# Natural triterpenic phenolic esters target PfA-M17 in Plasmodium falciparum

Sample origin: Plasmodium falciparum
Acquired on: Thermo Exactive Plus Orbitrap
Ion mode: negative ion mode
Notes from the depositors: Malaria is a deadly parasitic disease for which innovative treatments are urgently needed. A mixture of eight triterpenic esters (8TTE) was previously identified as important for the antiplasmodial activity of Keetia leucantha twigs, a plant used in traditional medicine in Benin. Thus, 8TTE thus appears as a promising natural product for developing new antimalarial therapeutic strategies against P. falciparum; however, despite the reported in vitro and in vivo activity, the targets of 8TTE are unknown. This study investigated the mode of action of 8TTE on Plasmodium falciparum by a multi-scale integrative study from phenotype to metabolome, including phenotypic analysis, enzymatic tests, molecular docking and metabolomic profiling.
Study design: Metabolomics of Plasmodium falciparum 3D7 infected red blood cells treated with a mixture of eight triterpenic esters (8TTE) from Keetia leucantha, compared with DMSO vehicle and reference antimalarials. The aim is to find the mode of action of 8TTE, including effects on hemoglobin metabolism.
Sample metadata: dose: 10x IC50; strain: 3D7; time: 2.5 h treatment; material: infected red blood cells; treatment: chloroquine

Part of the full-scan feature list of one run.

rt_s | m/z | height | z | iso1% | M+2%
369 | 155.001 | 8.6e5 | - | - | -
369 | 116.928 | 4.3e5 | - | - | -
370 | 87.044 | 3.1e6 | - | - | -
372 | 141.016 | 3.8e6 | - | - | -
377 | 96.969 | 3.2e5 | - | - | -
378 | 87.044 | 3.0e6 | - | - | -
380 | 87.044 | 3.1e6 | - | - | -
382 | 141.016 | 3.4e6 | - | - | -
387 | 87.044 | 3.2e6 | - | - | -
394 | 87.044 | 3.1e6 | - | - | -
398 | 87.044 | 3.2e6 | - | - | -
398 | 158.118 | 8.4e5 | - | - | -
398 | 155.001 | 7.6e5 | - | - | -
400 | 141.016 | 3.7e6 | - | - | -
403 | 87.044 | 3.4e6 | - | - | -
405 | 158.118 | 9.5e5 | - | - | -
408 | 87.045 | 3.3e6 | - | - | -
411 | 87.044 | 3.5e6 | - | - | -
415 | 158.118 | 1.2e6 | - | - | -
416 | 87.044 | 3.4e6 | - | - | -
418 | 87.045 | 3.3e6 | - | - | -
418 | 264.159 | 3.8e5 | 1 | 14 | -
419 | 158.118 | 1.3e6 | - | - | -
423 | 87.044 | 3.5e6 | - | - | -
426 | 291.987 | 3.8e5 | - | - | -
427 | 188.128 | 1.6e6 | 1 | 10 | -
427 | 286.164 | 6.7e5 | 1 | 14 | -
428 | 269.186 | 5.8e5 | 1 | 15 | -
428 | 303.227 | 4.9e5 | 1 | 27 | -
428 | 229.191 | 1.0e6 | 1 | 13 | -
428 | 274.201 | 8.5e5 | 1 | 15 | -
429 | 172.133 | 3.3e6 | 1 | 10 | -
429 | 303.232 | 1.1e6 | 1 | 8 | 64
429 | 221.102 | 4.6e5 | - | - | -
429 | 181.071 | 4.0e5 | - | - | -
429 | 158.118 | 2.2e6 | 1 | 8 | -
429 | 96.969 | 9.2e5 | - | - | -
430 | 280.184 | 4.5e5 | 1 | 6 | 31
430 | 234.974 | 4.2e5 | - | - | -
432 | 232.118 | 7.0e5 | 1 | 12 | -
